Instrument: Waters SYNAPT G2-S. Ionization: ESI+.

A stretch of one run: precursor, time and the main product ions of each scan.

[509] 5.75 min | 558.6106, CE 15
[552.5549, 82]
[515.1523, 57]
[421.1075, 92]
[419.2272, 100]
[405.2059, 74]
[399.8188, 80]
[267.0551, 60]
[263.0839, 65]
[232.1027, 65]
[187.0950, 66]
[184.1137, 66]
[180.0998, 75]
[136.0857, 69]
[110.0696, 74]

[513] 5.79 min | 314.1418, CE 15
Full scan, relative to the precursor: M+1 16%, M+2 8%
[268.1389, 69]
[258.1087, 67]
[239.9753, 80]
[235.0645, 70]
[181.1013, 67]
[171.1118, 82]
[157.1017, 77]
[156.8892, 82]
[150.1372, 77]
[149.1328, 87]
[147.1158, 92]
[135.1161, 100]
[128.0595, 73]
[116.9375, 68]

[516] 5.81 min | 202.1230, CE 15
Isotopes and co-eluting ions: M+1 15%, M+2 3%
[194.9779, 50]
[188.0709, 63]
[187.0375, 50]
[175.9213, 55]
[174.0958, 71]
[167.1906, 50]
[161.0966, 84]
[159.0852, 97]
[147.0694, 37]
[142.0779, 100]
[115.0580, 89]

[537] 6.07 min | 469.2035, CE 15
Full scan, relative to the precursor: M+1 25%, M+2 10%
[469.2071, 7]
[338.1376, 5]
[297.1688, 5]
[296.1245, 10]
[295.1895, 10]
[295.1552, 5]
[294.1758, 18]
[293.1729, 100]
[293.1311, 4]
[258.1409, 5]
[165.0926, 38]
[142.9381, 7]
[139.0384, 5]
[107.0865, 4]

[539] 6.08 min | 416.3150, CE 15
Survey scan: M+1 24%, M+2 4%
[416.3160, 100]
[359.1986, 17]
[358.1370, 18]
[356.1119, 18]
[323.8350, 17]
[304.1724, 16]
[234.0213, 15]
[215.1781, 16]
[214.0755, 21]
[204.1082, 14]
[177.1309, 15]
[170.0616, 19]
[130.0662, 15]
[117.0699, 17]

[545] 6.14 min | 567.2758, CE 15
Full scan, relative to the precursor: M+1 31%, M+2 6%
[567.2747, 100]
[527.3131, 13]
[526.3122, 30]
[479.4835, 10]
[395.2353, 20]
[394.2527, 10]
[392.2459, 29]
[391.2527, 20]
[391.2415, 84]
[390.2379, 12]
[373.2312, 24]
[338.6926, 11]
[258.1094, 19]
[258.1035, 13]

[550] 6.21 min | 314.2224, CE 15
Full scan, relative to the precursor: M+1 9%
[295.2018, 61]
[277.1973, 77]
[255.1128, 66]
[227.1182, 100]
[211.0876, 68]
[199.1229, 60]
[184.0979, 57]
[169.1008, 92]
[157.0992, 65]
[155.0843, 67]
[147.1178, 72]
[147.0810, 62]
[124.1213, 60]
[105.0714, 64]

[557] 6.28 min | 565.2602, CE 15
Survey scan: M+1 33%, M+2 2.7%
[565.2600, 89]
[502.1692, 22]
[500.4985, 17]
[425.5158, 19]
[399.1366, 22]
[390.2278, 18]
[389.2296, 100]
[389.2201, 47]
[388.2215, 38]
[387.2165, 48]
[375.1049, 22]
[371.2243, 18]
[370.2649, 18]
[351.1687, 18]

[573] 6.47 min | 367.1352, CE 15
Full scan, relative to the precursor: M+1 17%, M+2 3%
[367.1342, 49]
[325.8772, 100]
[276.1140, 22]
[275.1437, 23]
[249.0527, 29]
[199.0782, 36]
[199.0209, 31]
[195.1152, 24]
[155.0852, 26]
[137.0936, 25]
[133.1040, 25]
[133.0307, 27]
[130.0869, 33]
[128.0617, 30]

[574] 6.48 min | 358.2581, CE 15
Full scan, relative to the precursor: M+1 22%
[358.2587, 100]
[329.1729, 43]
[305.0582, 66]
[255.0667, 40]
[230.1222, 40]
[218.1254, 50]
[204.0313, 40]
[199.1109, 56]
[161.1318, 49]
[144.1021, 63]
[143.0826, 35]
[133.0987, 43]
[131.0853, 39]
[119.0839, 59]

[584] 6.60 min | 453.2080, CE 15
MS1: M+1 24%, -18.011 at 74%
[453.2030, 8]
[412.1090, 7]
[336.9578, 4]
[300.3377, 7]
[279.1547, 5]
[279.1387, 3]
[278.1846, 10]
[278.1768, 12]
[277.1771, 100]
[277.1428, 12]
[277.1367, 6]
[245.0795, 5]
[227.1789, 3]
[225.7592, 3]

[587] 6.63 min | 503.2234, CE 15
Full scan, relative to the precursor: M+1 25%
[503.2264, 2]
[483.6902, 7]
[478.8695, 3]
[371.2163, 3]
[331.2132, 2]
[331.1486, 2]
[330.2104, 17]
[329.2080, 100]
[329.1343, 4]
[328.1561, 3]
[327.1933, 2]
[147.1175, 3]
[133.1013, 2]
[119.0877, 3]

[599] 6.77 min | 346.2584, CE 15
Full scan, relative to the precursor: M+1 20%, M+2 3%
[346.2604, 61]
[289.1162, 55]
[283.1459, 54]
[228.1530, 63]
[226.1301, 59]
[195.1200, 56]
[185.1009, 56]
[165.0725, 60]
[157.0866, 55]
[140.0035, 93]
[137.0978, 100]
[123.1179, 70]
[121.1005, 70]
[121.0644, 73]

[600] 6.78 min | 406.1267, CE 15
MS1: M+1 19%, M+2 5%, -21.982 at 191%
[406.1248, 28]
[335.2088, 28]
[319.7360, 100]
[285.0574, 26]
[254.1569, 37]
[233.1519, 27]
[231.1349, 30]
[219.0890, 49]
[189.1215, 28]
[183.1175, 33]
[171.0842, 28]
[130.0866, 35]
[130.0517, 28]
[123.0813, 45]

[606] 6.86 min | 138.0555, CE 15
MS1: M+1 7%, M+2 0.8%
[109.0661, 100]

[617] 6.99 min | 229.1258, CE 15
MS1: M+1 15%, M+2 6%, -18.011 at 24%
[184.1113, 32]
[184.0007, 48]
[176.0793, 44]
[173.0987, 44]
[169.0898, 32]
[155.0851, 36]
[154.0616, 56]
[153.0717, 44]
[147.0835, 56]
[144.0835, 46]
[143.0801, 42]
[140.1423, 100]
[133.1046, 63]
[128.0667, 44]

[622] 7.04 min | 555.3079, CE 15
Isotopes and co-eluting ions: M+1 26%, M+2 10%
[555.3153, 66]
[555.3009, 100]
[381.2631, 58]
[381.1495, 12]
[379.2448, 16]
[379.1845, 18]
[231.1731, 20]
[213.1638, 16]
[209.1170, 11]
[193.8961, 14]
[157.0975, 13]
[145.1010, 12]
[130.0515, 15]
[114.0669, 20]

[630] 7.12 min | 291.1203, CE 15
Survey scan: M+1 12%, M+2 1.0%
[215.1789, 56]
[199.1481, 62]
[195.1022, 100]
[178.0869, 59]
[171.1193, 49]
[159.1161, 56]
[151.1249, 49]
[133.0994, 56]
[131.0854, 85]
[128.0647, 59]
[126.0883, 65]
[120.0906, 63]
[117.0709, 50]
[106.0496, 67]

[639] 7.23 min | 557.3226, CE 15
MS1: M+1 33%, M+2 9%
[557.3231, 100]
[452.2393, 4]
[381.1988, 2]
[233.1873, 3]
[157.0497, 3]
[144.1027, 5]
[137.0439, 3]
[131.0530, 3]
[130.0864, 3]
[130.0526, 4]
[130.0484, 4]
[122.0265, 5]
[119.0875, 2]
[105.0702, 3]

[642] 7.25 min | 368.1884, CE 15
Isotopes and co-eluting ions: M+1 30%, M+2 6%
[323.1150, 70]
[244.0143, 62]
[239.0620, 72]
[223.1203, 100]
[213.1276, 60]
[201.0841, 86]
[199.1105, 70]
[196.1243, 62]
[161.0955, 66]
[159.1192, 94]
[153.1028, 68]
[148.1211, 66]
[142.0764, 84]
[128.0484, 58]

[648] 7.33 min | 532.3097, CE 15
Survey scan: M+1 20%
[532.3041, 100]
[409.2690, 30]
[360.1820, 29]
[359.2531, 34]
[358.2887, 32]
[358.2780, 27]
[309.2025, 67]
[269.1048, 26]
[215.1778, 36]
[194.2348, 27]
[171.1193, 29]
[161.1371, 28]
[151.0365, 29]
[109.1009, 30]

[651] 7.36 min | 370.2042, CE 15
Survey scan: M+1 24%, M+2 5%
[351.6855, 100]
[338.9052, 46]
[311.9512, 44]
[301.9218, 78]
[264.7975, 40]
[204.8439, 54]
[199.1503, 41]
[163.0599, 38]
[138.9845, 51]
[132.0068, 38]
[129.0703, 38]
[119.0849, 49]
[114.0074, 41]
[113.8609, 43]

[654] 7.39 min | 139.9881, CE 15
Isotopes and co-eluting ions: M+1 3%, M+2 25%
[127.0742, 100]

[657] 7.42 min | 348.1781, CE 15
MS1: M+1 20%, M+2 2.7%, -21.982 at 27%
[330.9254, 49]
[318.7153, 55]
[316.1610, 87]
[312.1376, 57]
[257.1880, 55]
[242.0382, 45]
[219.2592, 68]
[209.1327, 49]
[199.1474, 100]
[161.0956, 49]
[137.0665, 62]
[119.0837, 55]
[107.0879, 45]
[105.0738, 53]

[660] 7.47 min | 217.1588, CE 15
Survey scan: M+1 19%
[176.0644, 31]
[173.0977, 60]
[165.0905, 40]
[161.1011, 45]
[161.0927, 53]
[161.0844, 34]
[147.0860, 27]
[146.0662, 27]
[145.0665, 100]
[137.1099, 29]
[128.0627, 27]
[127.0521, 37]
[118.9251, 29]
[107.0870, 81]

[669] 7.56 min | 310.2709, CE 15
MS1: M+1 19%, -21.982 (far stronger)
[310.2666, 100]
[289.1606, 40]
[288.0608, 45]
[268.8736, 77]
[250.1927, 42]
[235.0006, 58]
[227.8793, 36]
[225.1071, 71]
[209.8716, 52]
[184.0870, 40]
[150.1264, 69]
[146.0758, 68]
[145.0788, 74]
[137.1002, 44]

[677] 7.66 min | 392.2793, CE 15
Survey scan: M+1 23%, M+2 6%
[392.2753, 74]
[313.0983, 47]
[311.2354, 76]
[306.1761, 82]
[301.1679, 75]
[296.7119, 57]
[265.0990, 51]
[242.0719, 47]
[237.1600, 55]
[219.1361, 86]
[183.1186, 82]
[153.0683, 63]
[105.0715, 100]
[103.0527, 65]

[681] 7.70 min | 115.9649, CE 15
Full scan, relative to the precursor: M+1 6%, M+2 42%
[113.1796, 100]
[107.7908, 59]

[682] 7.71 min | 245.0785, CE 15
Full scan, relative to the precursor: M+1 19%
[203.1283, 37]
[199.1196, 43]
[199.0332, 100]
[198.1264, 41]
[175.1231, 39]
[163.0027, 39]
[151.0547, 41]
[145.9062, 43]
[144.1529, 37]
[120.0851, 52]
[109.0640, 35]

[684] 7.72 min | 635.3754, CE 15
[577.1725, 46]
[531.2242, 75]
[507.3138, 64]
[459.3419, 50]
[327.0547, 48]
[326.0612, 52]
[284.0668, 100]
[282.0709, 53]
[281.0637, 51]
[263.0963, 97]
[253.0717, 71]
[225.0106, 65]
[225.0044, 48]
[165.0218, 71]

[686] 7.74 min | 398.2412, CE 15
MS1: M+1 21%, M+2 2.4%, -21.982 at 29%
[398.2413, 100]

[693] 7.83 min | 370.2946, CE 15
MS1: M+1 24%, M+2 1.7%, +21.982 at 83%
[370.2950, 52]
[363.7228, 66]
[330.1456, 43]
[327.1845, 26]
[323.3540, 28]
[319.2384, 26]
[314.0620, 28]
[288.2946, 100]
[283.1866, 38]
[268.2683, 30]
[170.0745, 31]
[149.1349, 26]
[129.0811, 32]
[121.1013, 33]

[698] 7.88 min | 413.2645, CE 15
[401.6591, 28]
[377.3172, 26]
[367.8930, 24]
[366.8284, 100]
[335.4093, 33]
[323.1669, 24]
[315.3919, 30]
[291.8456, 26]
[286.7863, 25]
[234.2111, 27]
[161.8913, 35]
[135.0833, 27]
[128.8873, 23]
[117.9129, 28]

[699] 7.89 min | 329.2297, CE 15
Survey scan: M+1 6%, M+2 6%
[329.2303, 100]
[305.8699, 16]
[284.2017, 14]
[268.0285, 15]
[258.8910, 24]
[231.0539, 19]
[222.1062, 14]
[196.1176, 33]
[187.1483, 25]
[183.0695, 20]
[173.0795, 21]
[131.0894, 30]
[130.9110, 19]
[128.0643, 18]

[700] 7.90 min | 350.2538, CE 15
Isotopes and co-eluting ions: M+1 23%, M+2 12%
[331.1461, 46]
[252.8734, 65]
[243.0300, 42]
[218.8480, 94]
[217.7944, 54]
[204.0377, 63]
[200.1208, 63]
[186.9914, 48]
[171.0658, 46]
[143.0871, 100]
[140.9190, 73]
[124.9875, 42]
[115.0959, 87]
[115.0544, 88]

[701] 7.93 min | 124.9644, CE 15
[124.0839, 100]

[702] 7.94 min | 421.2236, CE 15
[343.0653, 40]
[297.1828, 60]
[278.7792, 42]
[272.8770, 53]
[249.8835, 60]
[239.1634, 67]
[228.0993, 87]
[191.1094, 49]
[185.0577, 42]
[180.9767, 44]
[173.0972, 33]
[143.9555, 38]
[136.9903, 44]
[105.0687, 100]

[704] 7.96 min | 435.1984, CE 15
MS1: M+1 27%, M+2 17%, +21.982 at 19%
[435.1962, 48]
[425.2557, 52]
[414.1647, 39]
[393.0100, 37]
[369.3200, 51]
[368.2891, 35]
[301.2096, 40]
[290.1902, 35]
[264.9377, 34]
[261.3152, 39]
[259.2994, 36]
[259.1707, 37]
[215.9031, 59]
[199.0209, 100]

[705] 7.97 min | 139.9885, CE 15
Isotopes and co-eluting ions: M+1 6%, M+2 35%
[137.0895, 69]
[116.9740, 100]
[106.9595, 76]
[104.9775, 54]

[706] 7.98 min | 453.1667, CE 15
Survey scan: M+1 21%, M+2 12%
[446.6958, 100]
[414.2648, 36]
[362.9390, 29]
[336.2383, 39]
[335.3454, 36]
[309.0164, 28]
[244.0901, 28]
[196.1056, 38]
[168.9812, 33]
[160.9886, 44]
[140.0703, 88]
[137.9891, 36]
[127.0044, 38]
[113.0244, 28]

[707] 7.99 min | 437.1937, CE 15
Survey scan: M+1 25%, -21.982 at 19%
[381.3180, 48]
[359.2166, 40]
[339.1545, 67]
[319.0301, 50]
[313.0598, 58]
[311.1260, 40]
[250.0634, 67]
[245.1665, 65]
[231.1002, 48]
[228.0705, 58]
[225.0785, 46]
[185.1026, 67]
[142.0766, 62]
[135.0164, 100]

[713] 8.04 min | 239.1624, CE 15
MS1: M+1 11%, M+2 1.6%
[225.0799, 65]
[179.9157, 87]
[179.0627, 100]
[172.8699, 83]
[158.0721, 87]
[148.0796, 70]
[147.1012, 78]

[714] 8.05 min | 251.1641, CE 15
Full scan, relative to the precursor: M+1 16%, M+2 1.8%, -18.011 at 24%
[208.0072, 44]
[193.0954, 54]
[179.0323, 54]
[157.9510, 100]
[154.0532, 59]
[131.9198, 38]
[127.0423, 49]
[116.8760, 71]

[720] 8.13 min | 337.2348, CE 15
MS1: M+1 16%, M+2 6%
[337.2350, 100]
[291.1440, 69]
[255.1292, 33]
[238.0999, 27]
[237.9469, 13]
[233.0603, 15]
[227.1300, 30]
[219.8450, 17]
[213.1625, 13]
[198.9950, 15]
[198.0266, 13]
[174.9746, 16]
[141.0083, 13]
[127.0077, 39]

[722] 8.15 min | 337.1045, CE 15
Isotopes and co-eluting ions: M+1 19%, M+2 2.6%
[337.1074, 100]
[337.1006, 64]
[329.3713, 18]
[311.0924, 22]
[309.9015, 18]
[308.2868, 19]
[284.2948, 19]
[270.7968, 21]
[253.7569, 18]
[251.1398, 22]
[224.1465, 18]
[170.0944, 18]
[162.1819, 43]
[138.9020, 21]

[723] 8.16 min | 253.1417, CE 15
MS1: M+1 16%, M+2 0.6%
[235.0795, 33]
[212.1572, 100]
[211.0920, 59]
[197.0727, 31]
[178.1662, 52]
[173.1326, 28]
[171.8519, 46]
[171.1174, 48]
[153.0689, 44]
[135.9832, 46]
[128.1315, 37]
[117.0724, 43]

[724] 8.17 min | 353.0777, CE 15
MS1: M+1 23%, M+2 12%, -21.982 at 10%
[269.0085, 36]
[254.1163, 48]
[252.2268, 36]
[239.0848, 38]
[230.1353, 45]
[210.8804, 40]
[198.1393, 34]
[165.8738, 38]
[164.8663, 28]
[148.0902, 100]
[120.8836, 53]
[119.0888, 59]
[115.9611, 36]
[107.0859, 48]

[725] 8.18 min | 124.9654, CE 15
[125.0914, 100]

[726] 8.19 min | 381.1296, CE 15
[311.1349, 51]
[287.9539, 60]
[285.8310, 46]
[252.9469, 63]
[222.8572, 91]
[212.8486, 40]
[209.0916, 89]
[197.0001, 63]
[180.8927, 100]
[171.0621, 97]
[164.9340, 49]

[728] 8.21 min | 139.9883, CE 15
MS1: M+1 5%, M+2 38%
[139.9890, 50]
[138.1481, 55]
[123.0931, 64]
[121.0763, 88]
[118.1007, 36]
[118.0143, 100]
[113.9968, 45]
[113.1366, 33]
[100.9580, 38]
[100.8998, 54]

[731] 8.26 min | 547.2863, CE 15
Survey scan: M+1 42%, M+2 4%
[514.7220, 57]
[509.1954, 81]
[447.7101, 59]
[428.5231, 54]
[365.0654, 57]
[360.9951, 51]
[344.0952, 86]
[320.8256, 54]
[313.1601, 84]
[293.1302, 59]
[256.2354, 78]
[255.2071, 100]
[184.8855, 62]
[158.9942, 51]

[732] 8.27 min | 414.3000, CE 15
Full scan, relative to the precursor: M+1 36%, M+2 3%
[399.0949, 6]
[398.2358, 11]
[397.2340, 11]
[397.2249, 11]
[396.2266, 100]
[387.7938, 8]
[330.1782, 7]
[329.1679, 7]
[294.9580, 19]
[255.0788, 8]
[183.1156, 6]
[153.0703, 6]
[145.0974, 7]
[142.0382, 8]

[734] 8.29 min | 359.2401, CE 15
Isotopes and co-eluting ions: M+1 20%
[359.2402, 100]
[336.9439, 3]
[333.6542, 2]
[326.2570, 2]
[322.7824, 2]
[313.8644, 5]
[290.2157, 2]
[282.9442, 3]
[267.8889, 2]
[237.7646, 2]
[230.9974, 2]
[229.9275, 2]
[169.1550, 2]
[103.1013, 2]

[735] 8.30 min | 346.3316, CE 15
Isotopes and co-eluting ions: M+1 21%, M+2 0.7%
[346.3315, 100]
[330.1870, 32]
[328.9638, 26]
[326.3848, 38]
[313.7057, 23]
[304.0176, 28]
[283.1638, 36]
[271.1738, 21]
[267.1028, 48]
[257.2901, 31]
[159.1172, 26]
[157.0080, 39]
[152.0382, 49]
[125.0731, 23]

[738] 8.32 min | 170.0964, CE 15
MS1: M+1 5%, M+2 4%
[170.0992, 100]
[159.0672, 96]
[132.0520, 63]
[105.4240, 75]

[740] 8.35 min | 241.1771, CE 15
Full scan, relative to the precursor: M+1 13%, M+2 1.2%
[229.1311, 53]
[227.1274, 61]
[215.8608, 37]
[210.2193, 86]
[206.0104, 42]
[177.0019, 42]
[162.9332, 54]
[161.0601, 38]
[150.0972, 39]
[147.8264, 37]
[141.9090, 39]
[141.0534, 59]
[120.8637, 59]
[113.9459, 100]

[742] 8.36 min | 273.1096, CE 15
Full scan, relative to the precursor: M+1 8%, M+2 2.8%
[234.9973, 44]
[231.0937, 46]
[226.0718, 49]
[193.0935, 38]
[171.1190, 100]
[160.1149, 53]
[151.0365, 79]
[138.8865, 46]
[119.0860, 46]
[108.0052, 51]

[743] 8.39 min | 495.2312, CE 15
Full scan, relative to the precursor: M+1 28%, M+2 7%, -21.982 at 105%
[495.2366, 57]
[495.2271, 46]
[476.3232, 42]
[456.1426, 56]
[434.3013, 53]
[428.7941, 64]
[428.2980, 44]
[406.1751, 44]
[333.1727, 58]
[324.3195, 64]
[205.1192, 64]
[121.0709, 100]

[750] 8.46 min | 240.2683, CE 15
[221.2264, 44]
[176.0340, 56]
[159.1182, 82]
[140.0803, 100]

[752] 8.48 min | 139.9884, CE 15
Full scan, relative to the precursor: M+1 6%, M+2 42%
[136.0693, 98]
[135.8633, 48]
[124.0786, 69]
[124.0605, 100]
[122.8988, 52]
[121.1581, 100]
[119.0288, 69]
[117.9239, 33]
[111.9608, 36]
[110.0372, 54]
[106.0798, 52]
[104.0123, 43]

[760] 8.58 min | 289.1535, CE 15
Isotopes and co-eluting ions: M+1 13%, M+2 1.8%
[245.0347, 50]
[237.1221, 83]
[230.0947, 73]
[220.0923, 57]
[190.0893, 87]
[185.1321, 60]
[165.0753, 87]
[136.8924, 50]
[120.8839, 60]
[105.0378, 100]

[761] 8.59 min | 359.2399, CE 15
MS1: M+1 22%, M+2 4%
[359.2394, 100]
[315.1432, 7]
[206.8926, 6]
[189.2056, 6]
[179.8459, 19]
[167.0470, 9]
[166.0033, 11]
[162.1290, 8]
[135.0117, 19]
[122.9733, 6]
[119.0836, 10]
[117.0709, 6]

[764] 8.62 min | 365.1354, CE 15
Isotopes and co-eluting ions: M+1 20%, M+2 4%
[365.1389, 31]
[361.7991, 20]
[346.2278, 21]
[343.4033, 29]
[311.7344, 20]
[294.7581, 24]
[287.1679, 20]
[263.7712, 25]
[250.7695, 23]
[227.0284, 30]
[216.9927, 100]
[211.0284, 20]
[163.8589, 20]
[118.8366, 19]

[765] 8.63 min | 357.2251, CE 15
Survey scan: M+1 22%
[357.2237, 76]
[341.3548, 16]
[315.3489, 17]
[303.8286, 41]
[242.7807, 100]
[235.1278, 23]
[173.8647, 16]
[168.9752, 14]
[147.0282, 24]
[140.0686, 16]
[120.0884, 26]
[119.0866, 75]
[117.0745, 17]
[104.0622, 14]

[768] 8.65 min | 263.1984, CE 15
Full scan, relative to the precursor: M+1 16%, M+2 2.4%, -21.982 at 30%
[235.1043, 92]
[177.9327, 100]
[175.0579, 83]
[154.0652, 74]
[150.0915, 78]
[126.0906, 83]
[120.8851, 61]

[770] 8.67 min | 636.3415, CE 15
[636.3456, 100]
[629.9656, 10]
[628.2591, 10]
[608.9329, 9]
[584.6783, 10]
[564.4915, 10]
[550.3354, 9]
[516.7883, 16]
[466.5129, 9]
[384.3508, 10]
[235.1837, 9]
[222.2265, 12]
[207.0390, 23]
[142.9388, 9]

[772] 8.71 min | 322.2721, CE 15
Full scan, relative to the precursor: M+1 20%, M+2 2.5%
[306.0663, 50]
[254.1684, 47]
[225.1186, 90]
[223.0401, 47]
[215.8874, 57]
[207.8781, 80]
[201.1305, 100]
[181.0041, 80]
[172.0869, 50]
[168.0942, 70]
[160.9013, 50]
[159.0877, 100]
[150.8380, 87]
[129.9557, 63]

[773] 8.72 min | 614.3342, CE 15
[431.7863, 65]
[387.0491, 65]
[362.0667, 100]
[344.8081, 100]
[339.8423, 68]
[298.7972, 77]
[268.8465, 74]
[255.2286, 71]
[244.8837, 52]
[231.0936, 68]
[216.8350, 68]
[202.8902, 81]
[184.8883, 61]
[120.1126, 58]

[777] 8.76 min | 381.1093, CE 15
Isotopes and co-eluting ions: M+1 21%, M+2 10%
[360.8253, 58]
[356.2449, 28]
[353.6963, 34]
[325.7414, 33]
[324.3268, 32]
[322.2024, 63]
[273.2704, 49]
[259.0947, 100]
[192.8393, 45]
[154.0148, 33]
[141.9835, 26]
[140.1591, 38]
[130.0256, 32]
[126.9855, 45]

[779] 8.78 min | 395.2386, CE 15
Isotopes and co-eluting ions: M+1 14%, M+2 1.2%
[395.2437, 65]
[349.2327, 100]
[329.2099, 13]
[327.0406, 18]
[303.2311, 19]
[300.0198, 13]
[289.7008, 12]
[271.1093, 14]
[262.0071, 16]
[215.9059, 11]
[204.0749, 14]
[200.8643, 22]
[140.9670, 12]
[124.9998, 13]

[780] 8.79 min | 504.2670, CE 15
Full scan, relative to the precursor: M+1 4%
[470.1888, 68]
[466.2911, 52]
[450.2800, 66]
[437.4478, 45]
[425.1443, 57]
[325.2011, 57]
[283.0695, 100]
[276.9724, 52]
[244.9545, 45]
[238.9807, 59]
[185.0166, 43]
[141.0016, 55]
[134.8879, 43]
[112.9894, 57]

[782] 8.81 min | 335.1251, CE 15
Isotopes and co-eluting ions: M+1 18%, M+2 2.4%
[335.1243, 100]
[329.3125, 4]
[313.1128, 16]
[312.8661, 5]
[290.2215, 4]
[270.9811, 4]
[256.2493, 9]
[252.1680, 5]
[209.0915, 5]
[200.8608, 7]
[150.0260, 4]
[146.9792, 8]
[136.1558, 4]
[117.0271, 5]

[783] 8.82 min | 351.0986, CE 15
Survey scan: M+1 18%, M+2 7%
[338.3391, 42]
[328.2985, 100]
[289.2153, 32]
[236.1216, 39]
[226.9153, 42]
[226.0449, 34]
[220.0510, 32]
[192.0288, 39]
[180.0175, 35]
[178.2134, 74]
[164.8723, 60]
[142.1272, 60]
[112.9912, 32]
[102.9614, 31]

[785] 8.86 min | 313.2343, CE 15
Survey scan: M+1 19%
[300.1786, 45]
[296.1615, 49]
[257.0946, 58]
[254.2434, 42]
[232.0297, 52]
[215.8755, 42]
[185.1172, 64]
[181.0896, 49]
[178.9634, 100]
[164.0409, 58]
[150.0275, 51]
[125.0591, 58]

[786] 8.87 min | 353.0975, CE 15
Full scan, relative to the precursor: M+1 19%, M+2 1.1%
[310.3316, 57]
[274.9495, 48]
[271.9049, 23]
[269.9045, 27]
[268.1072, 26]
[230.1346, 32]
[223.8509, 24]
[222.0899, 27]
[173.1149, 32]
[165.9509, 24]
[149.0674, 31]
[133.9295, 39]
[100.0214, 100]

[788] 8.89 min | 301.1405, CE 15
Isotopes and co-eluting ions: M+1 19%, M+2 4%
[292.3494, 75]
[280.0173, 95]
[273.1836, 89]
[257.1205, 70]
[250.1212, 93]
[236.9849, 100]
[175.8817, 73]
[167.0714, 73]
[167.0406, 91]
[160.9218, 77]
[159.9482, 93]
[154.9390, 93]
[141.0421, 75]
[102.1259, 80]

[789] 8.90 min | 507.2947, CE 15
[507.2883, 84]
[495.4291, 81]
[444.8549, 95]
[429.1657, 86]
[383.1986, 100]
[368.2450, 56]
[353.2845, 60]
[334.3290, 65]
[313.2570, 63]
[274.1273, 67]
[214.1006, 60]
[203.0547, 67]
[118.9940, 70]
[103.0187, 98]

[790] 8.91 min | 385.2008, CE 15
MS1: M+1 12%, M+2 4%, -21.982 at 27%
[353.9834, 29]
[313.1778, 100]
[273.0785, 30]
[266.0592, 34]
[229.1052, 53]
[209.9881, 32]
[186.9925, 25]
[184.8884, 24]
[156.0427, 37]
[148.9765, 24]
[143.9832, 28]
[130.9766, 32]
[123.0948, 29]
[111.0432, 29]

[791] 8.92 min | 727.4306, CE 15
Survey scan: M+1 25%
[727.4299, 100]
[721.2089, 7]
[689.6231, 5]
[641.3099, 8]
[542.3613, 4]
[527.7513, 5]
[455.0547, 8]
[377.4238, 4]
[359.9916, 5]
[356.8758, 4]
[348.0989, 6]
[231.0207, 6]
[191.1711, 4]
[132.9889, 7]

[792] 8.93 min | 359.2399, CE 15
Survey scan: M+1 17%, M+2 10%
[359.2377, 100]
[354.0408, 15]
[321.1505, 7]
[271.1576, 7]
[270.0741, 8]
[255.1599, 8]
[246.1146, 14]
[245.8921, 8]
[185.0699, 7]
[184.8840, 8]
[174.1271, 7]
[168.9818, 10]
[133.9803, 7]

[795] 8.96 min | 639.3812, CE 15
[639.3812, 100]
[573.3448, 5]
[563.6199, 4]
[539.3471, 4]
[528.3720, 4]
[499.9220, 3]
[481.8385, 4]
[456.9142, 4]
[432.9398, 3]
[332.8492, 4]
[283.2638, 4]
[242.8551, 4]
[176.0399, 4]
[125.0058, 3]

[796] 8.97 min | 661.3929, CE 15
[661.3900, 100]
[655.5802, 12]
[640.3608, 11]
[548.3513, 8]
[524.5733, 12]
[478.7094, 8]
[450.8619, 15]
[420.7623, 8]
[362.7600, 8]
[356.9145, 9]
[320.8608, 9]
[259.9819, 8]
[200.8451, 10]
[184.8914, 14]

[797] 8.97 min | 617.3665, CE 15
[617.3689, 100]
[608.5315, 5]
[589.7259, 5]
[586.3553, 5]
[576.2384, 6]
[421.0278, 6]
[409.7458, 5]
[382.9256, 5]
[370.7230, 4]
[343.8187, 6]
[288.1469, 4]
[283.1161, 5]
[275.8731, 5]
[264.1070, 5]

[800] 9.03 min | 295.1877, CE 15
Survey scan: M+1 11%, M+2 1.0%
[290.7383, 68]
[283.1320, 84]
[268.0858, 68]
[268.0677, 76]
[256.3037, 64]
[256.0552, 80]
[254.9879, 76]
[247.9079, 82]
[233.7981, 82]
[199.9622, 72]
[187.9590, 88]
[174.0731, 66]
[126.0551, 100]
[123.8891, 90]

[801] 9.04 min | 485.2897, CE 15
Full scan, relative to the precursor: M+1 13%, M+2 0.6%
[485.2906, 100]
[463.2528, 14]
[462.7628, 4]
[457.3110, 5]
[450.9308, 4]
[315.0735, 5]
[302.1014, 4]
[281.2143, 5]
[210.8962, 6]
[200.8594, 5]
[199.9715, 5]
[156.0399, 6]
[148.0077, 5]
[118.8736, 4]

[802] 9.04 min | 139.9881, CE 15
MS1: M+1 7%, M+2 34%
[134.5997, 85]
[123.5179, 85]
[100.9583, 100]

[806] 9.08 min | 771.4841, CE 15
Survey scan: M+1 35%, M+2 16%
[771.4843, 100]
[758.6187, 1]
[744.1953, 1]
[689.2236, 1]
[685.3730, 1]
[507.2809, 1]
[496.0100, 1]
[488.2032, 1]
[458.2775, 1]
[321.7846, 1]
[311.1664, 1]
[270.0285, 1]
[189.9538, 1]
[131.0892, 2]

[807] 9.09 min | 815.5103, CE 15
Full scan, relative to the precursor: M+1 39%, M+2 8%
[815.5103, 100]
[715.2454, 2]
[694.2854, 2]
[637.7375, 2]
[617.1146, 2]
[590.9406, 3]
[578.6957, 3]
[567.2936, 2]
[556.0960, 2]
[490.4526, 2]
[376.7394, 1]
[358.8141, 2]
[257.0283, 2]
[184.0731, 5]

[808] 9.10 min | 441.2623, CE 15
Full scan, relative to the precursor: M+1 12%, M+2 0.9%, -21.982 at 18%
[435.3805, 62]
[429.2271, 51]
[426.1537, 51]
[357.1473, 51]
[299.1064, 59]
[242.9045, 54]
[236.9888, 54]
[200.8625, 81]
[192.9050, 70]
[190.0827, 76]
[179.0190, 76]
[164.9299, 100]
[144.9316, 49]
[118.9095, 92]

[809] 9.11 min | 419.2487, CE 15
[383.2791, 38]
[379.3019, 38]
[363.2059, 38]
[362.7842, 100]
[354.2759, 92]
[352.3771, 40]
[341.2640, 44]
[278.2285, 63]
[272.1588, 67]
[221.1186, 46]
[214.0569, 38]
[203.0634, 60]
[185.1096, 42]
[158.0558, 58]

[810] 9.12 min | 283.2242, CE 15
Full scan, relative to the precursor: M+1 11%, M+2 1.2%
[283.2255, 100]
[281.7036, 32]
[200.9714, 37]
[194.0968, 26]
[181.0894, 36]
[175.1088, 31]
[165.0719, 35]
[162.1244, 36]
[160.0872, 33]
[153.0188, 27]
[147.1022, 38]
[130.0518, 31]
[119.0760, 23]
[109.0993, 23]
